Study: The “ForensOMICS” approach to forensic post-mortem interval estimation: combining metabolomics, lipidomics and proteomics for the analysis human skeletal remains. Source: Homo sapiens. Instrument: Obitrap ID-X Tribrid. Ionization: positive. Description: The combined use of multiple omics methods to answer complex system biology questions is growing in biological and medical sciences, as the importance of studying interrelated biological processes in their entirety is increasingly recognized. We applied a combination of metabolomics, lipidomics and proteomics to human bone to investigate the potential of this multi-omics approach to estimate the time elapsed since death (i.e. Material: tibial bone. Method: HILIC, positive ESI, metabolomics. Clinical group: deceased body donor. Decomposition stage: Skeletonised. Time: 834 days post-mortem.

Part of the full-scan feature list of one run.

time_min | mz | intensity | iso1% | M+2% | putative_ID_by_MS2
1.77 | 336.3250 | 2.0e6 | 25 | - |
1.77 | 424.3625 | 2.0e6 | 26 | - |
1.77 | 350.3257 | 1.5e6 | 26 | 73 |
1.77 | 377.3256 | 1.5e6 | 16 | - |
1.77 | 380.3365 | 1.4e6 | 16 | - |
1.77 | 305.2676 | 1.2e6 | 20 | - |
1.77 | 496.4196 | 1.1e6 | 38 | - |
1.77 | 452.3936 | 9.8e5 | 22 | - |
1.77 | 336.3098 | 9.5e5 | 18 | - |
1.77 | 540.4453 | 8.9e5 | 19 | - |
1.77 | 319.2832 | 8.8e5 | 23 | - |
1.77 | 614.4456 | 8.1e5 | 51 | - |
1.77 | 584.4715 | 7.9e5 | 34 | - |
1.77 | 746.5881 | 7.6e5 | - | - |
1.77 | 363.3098 | 7.0e5 | 26 | - |
1.77 | 378.3574 | 6.8e5 | - | - |
1.77 | 570.4191 | 6.5e5 | - | - |
1.77 | 636.4583 | 6.3e5 | 82 | - |
1.77 | 408.3676 | 6.0e5 | 24 | - |
1.77 | 645.4912 | 6.0e5 | 28 | - |
1.77 | 578.4160 | 5.9e5 | 70 | - |
1.77 | 622.4424 | 5.6e5 | 53 | - |
1.77 | 680.9864 | 5.3e5 | - | - |
1.77 | 820.4973 | 5.2e5 | 50 | - |
1.77 | 151.0959 | 5.1e5 | - | - |
1.77 | 864.5224 | 5.0e5 | 68 | - |
1.77 | 364.3413 | 5.0e5 | - | - |
1.77 | 540.4087 | 4.9e5 | - | - |
1.77 | 487.3590 | 4.8e5 | - | - |
1.77 | 307.2467 | 4.8e5 | - | - |
1.77 | 584.4350 | 4.6e5 | - | - |
1.77 | 776.4708 | 4.6e5 | 63 | - |
1.77 | 496.3833 | 4.6e5 | - | - |
1.77 | 443.3338 | 4.6e5 | - | - |
1.77 | 777.5679 | 4.3e5 | - | - |
1.77 | 556.4034 | 4.3e5 | - | - |
1.77 | 600.4299 | 4.3e5 | 92 | - |
1.77 | 399.3938 | 4.3e5 | 24 | - |
1.77 | 592.9340 | 4.3e5 | - | - |
1.77 | 421.3516 | 4.2e5 | - | - |
1.77 | 502.3727 | 4.1e5 | 34 | - |
1.77 | 412.3890 | 4.0e5 | - | - |
1.77 | 733.5430 | 4.0e5 | - | - |
1.77 | 628.4615 | 4.0e5 | - | - |
1.77 | 702.9994 | 3.9e5 | - | - |
1.77 | 458.3469 | 3.8e5 | - | - |
1.77 | 644.4560 | 3.7e5 | 71 | - |
1.78 | 816.6381 | 1.3e7 | 48 | 14 |
1.78 | 700.5548 | 6.6e6 | 41 | 9 |
1.78 | 526.4298 | 3.5e6 | 28 | 7 |
1.78 | 468.3883 | 1.9e6 | 31 | - |
1.78 | 291.2520 | 1.3e6 | 19 | - |
1.78 | 658.4717 | 6.7e5 | 87 | - |
1.78 | 672.4089 | 6.5e5 | 47 | - |
1.78 | 628.4975 | 5.9e5 | 30 | - |
1.78 | 628.3825 | 5.5e5 | 45 | - |
1.78 | 328.3199 | 4.9e5 | - | - |
1.78 | 908.5492 | 3.6e5 | 89 | - |
1.79 | 249.2051 | 9.9e5 | - | - |
1.79 | 308.2785 | 6.5e5 | 26 | - |
1.79 | 322.2941 | 5.4e5 | - | - |
1.79 | 546.3985 | 3.6e5 | - | - |
1.80 | 716.4347 | 7.4e5 | - | - |
1.80 | 300.2887 | 4.9e5 | - | - | Palmitoylethanolamide, C18H37NO2 [M+H]+
1.80 | 724.5111 | 3.7e5 | 109 | - |
1.81 | 570.4557 | 3.0e6 | 28 | 8 |
1.81 | 512.4141 | 1.7e6 | 36 | - |
1.81 | 702.4979 | 5.3e5 | - | - |
1.81 | 590.4243 | 4.8e5 | - | - |
1.81 | 557.4421 | 4.6e5 | - | - |
1.81 | 819.6470 | 4.2e5 | - | - |
1.83 | 717.4383 | 3.8e5 | - | - |
1.84 | 904.6900 | 1.7e7 | 53 | 15 |
1.84 | 860.6639 | 1.5e7 | 53 | 14 |
1.84 | 948.7164 | 1.3e7 | 52 | 18 |
1.84 | 832.6331 | 9.6e6 | 43 | 12 |
1.84 | 788.6069 | 9.1e6 | 47 | 10 |
1.84 | 744.5812 | 7.1e6 | 45 | - |
1.84 | 614.4819 | 3.0e6 | 23 | - |
1.84 | 658.5081 | 2.3e6 | 29 | 7 |
1.84 | 556.4401 | 1.8e6 | - | - |
1.84 | 600.4663 | 1.6e6 | 24 | - |
1.84 | 804.4869 | 9.9e5 | 38 | - |
1.84 | 760.4607 | 9.6e5 | 49 | - |
1.84 | 173.4595 | 8.8e5 | - | - |
1.84 | 716.5499 | 5.6e5 | 27 | - |
1.84 | 634.4510 | 4.6e5 | - | - |
1.84 | 390.2118 | 3.7e5 | - | - |
1.84 | 996.6014 | 3.7e5 | 64 | - |
1.84 | 733.0094 | 3.6e5 | - | - |
1.85 | 876.6587 | 8.9e6 | 52 | 16 |
1.85 | 992.7424 | 8.4e6 | 59 | 19 |
1.85 | 920.6849 | 6.8e6 | 51 | 18 |
1.85 | 395.3625 | 3.3e6 | 29 | - |
1.85 | 702.5341 | 1.5e6 | 34 | - |
1.85 | 644.4923 | 1.0e6 | - | - |
1.85 | 453.4155 | 1.0e6 | 25 | - |
1.85 | 848.5124 | 9.5e5 | 47 | 15 |
1.85 | 746.5602 | 7.9e5 | 40 | - |
1.85 | 688.5184 | 7.3e5 | 51 | - |
1.85 | 892.5387 | 7.2e5 | 65 | - |
1.85 | 936.5646 | 5.4e5 | - | - |
1.85 | 595.4462 | 4.6e5 | - | - |
1.85 | 524.3203 | 4.2e5 | - | - |
1.85 | 672.5238 | 4.1e5 | - | - |
1.85 | 529.4076 | 3.9e5 | - | - |
1.85 | 678.4769 | 3.9e5 | - | - |
1.85 | 585.4419 | 3.7e5 | 53 | - |
1.85 | 293.1948 | 3.6e5 | - | - |
1.86 | 505.3884 | 2.8e7 | 57 | - |
1.86 | 637.4663 | 2.8e7 | - | - |
1.86 | 659.4794 | 2.3e7 | 77 | - |
1.86 | 681.4923 | 2.0e7 | 68 | - |
1.86 | 483.3754 | 1.3e7 | 53 | - |
1.86 | 703.5053 | 1.1e7 | 34 | - |
1.86 | 601.9394 | 9.1e6 | 40 | - |
1.86 | 469.3596 | 6.5e6 | 48 | - |
1.86 | 624.4537 | 2.5e6 | - | - |
1.86 | 638.9709 | 2.5e6 | - | - |
1.86 | 228.1950 | 2.2e6 | 13 | - |
1.86 | 474.8621 | 1.2e6 | 52 | - |
1.86 | 612.3723 | 9.6e5 | 29 | - |
1.86 | 639.4720 | 7.9e5 | - | - |
1.86 | 497.3768 | 7.5e5 | - | - |
1.86 | 568.3462 | 6.7e5 | - | - |
1.86 | 541.4165 | 4.7e5 | 24 | - |
1.86 | 732.5443 | 4.2e5 | - | - |
1.86 | 657.4021 | 3.8e5 | - | - |
1.87 | 705.0097 | 1.3e6 | - | - |
1.89 | 496.8749 | 9.1e5 | - | - |
1.89 | 470.3629 | 7.8e5 | 33 | - |
1.89 | 460.8464 | 5.2e5 | 64 | - |
1.90 | 527.4011 | 3.1e7 | 59 | - |
1.90 | 725.5185 | 8.2e6 | 84 | - |
1.90 | 704.0071 | 8.2e6 | - | - |
1.90 | 645.4636 | 6.6e6 | 70 | - |
1.90 | 667.4767 | 6.0e6 | 81 | - |
1.90 | 624.9551 | 8.5e5 | - | - |
1.90 | 646.9683 | 7.4e5 | - | - |
1.90 | 482.8595 | 6.8e5 | - | - |
1.90 | 518.8883 | 6.4e5 | 30 | - |
1.90 | 700.4246 | 6.2e5 | - | - |
1.91 | 549.4139 | 3.9e7 | 68 | - |
1.91 | 491.3727 | 1.3e7 | 58 | - |
1.91 | 747.5314 | 7.7e6 | 73 | - |
1.91 | 964.7106 | 5.6e6 | 51 | 15 |
1.91 | 689.4895 | 5.5e6 | 74 | - |
1.91 | 519.0406 | 4.1e5 | - | - |
1.92 | 513.3854 | 2.0e7 | 56 | - |
1.92 | 769.5440 | 5.6e6 | 87 | - |
1.92 | 711.5026 | 4.5e6 | 86 | - |
1.92 | 791.5573 | 3.4e6 | 80 | - |
1.92 | 533.7162 | 1.7e6 | 89 | - |
1.92 | 504.8725 | 5.5e5 | - | - |
1.92 | 477.3573 | 5.0e5 | 49 | - |
1.92 | 790.5859 | 4.7e5 | - | - |
1.92 | 834.6106 | 3.8e5 | - | - |
1.92 | 499.3132 | 3.8e5 | 74 | - |
1.92 | 571.4269 | 4.9e7 | 70 | - |
1.92 | 535.3985 | 2.3e7 | 56 | - |
1.92 | 733.5159 | 4.5e6 | 64 | - |
1.92 | 548.3915 | 2.8e6 | 76 | - |
1.92 | 813.5704 | 2.5e6 | 89 | - |
1.92 | 656.3988 | 8.6e5 | - | - |
1.92 | 744.4507 | 8.2e5 | - | - |
1.92 | 540.9005 | 6.0e5 | 88 | - |
1.92 | 607.4556 | 5.5e5 | 68 | - |
1.92 | 701.4271 | 3.8e5 | - | - |
1.92 | 539.7169 | 3.8e5 | - | - |
1.92 | 595.9470 | 3.6e5 | - | - |
1.93 | 593.4401 | 5.2e7 | 67 | - |
1.93 | 755.5287 | 2.8e6 | 69 | - |
1.93 | 173.4602 | 2.4e6 | - | - |
1.93 | 563.0667 | 2.0e6 | 106 | - |
1.93 | 524.3725 | 8.3e5 | 57 | - |
1.93 | 584.9269 | 6.5e5 | 92 | - |
1.93 | 548.8982 | 6.2e5 | - | - |
1.93 | 526.8854 | 4.6e5 | - | - |
1.93 | 607.7617 | 4.5e5 | - | - |
1.94 | 577.7421 | 1.4e6 | 92 | - |
1.94 | 562.9126 | 6.5e5 | - | - |
1.94 | 521.3258 | 6.2e5 | 76 | - |
1.94 | 543.3386 | 5.7e5 | 96 | - |
1.94 | 606.9400 | 4.9e5 | - | - |
1.94 | 499.3705 | 4.1e5 | 72 | - |
1.95 | 745.4547 | 3.6e5 | - | - |
1.96 | 615.4532 | 7.3e7 | 71 | - |
1.96 | 579.4247 | 4.4e7 | 63 | - |
1.96 | 557.4115 | 3.0e7 | 61 | - |
1.96 | 777.5418 | 1.7e6 | 96 | - |
1.96 | 835.5836 | 1.6e6 | 85 | - |
1.96 | 799.5551 | 1.4e6 | 104 | - |
1.96 | 857.5967 | 1.3e6 | 93 | - |
1.96 | 592.4180 | 1.1e6 | 107 | - |
1.96 | 651.4826 | 1.1e6 | 77 | - |
1.96 | 879.6097 | 1.0e6 | 64 | - |
1.96 | 814.5736 | 1.0e6 | - | - |
1.96 | 821.5686 | 9.9e5 | 78 | - |
1.96 | 607.0927 | 9.8e5 | 93 | - |
1.96 | 553.7235 | 9.3e5 | 122 | - |
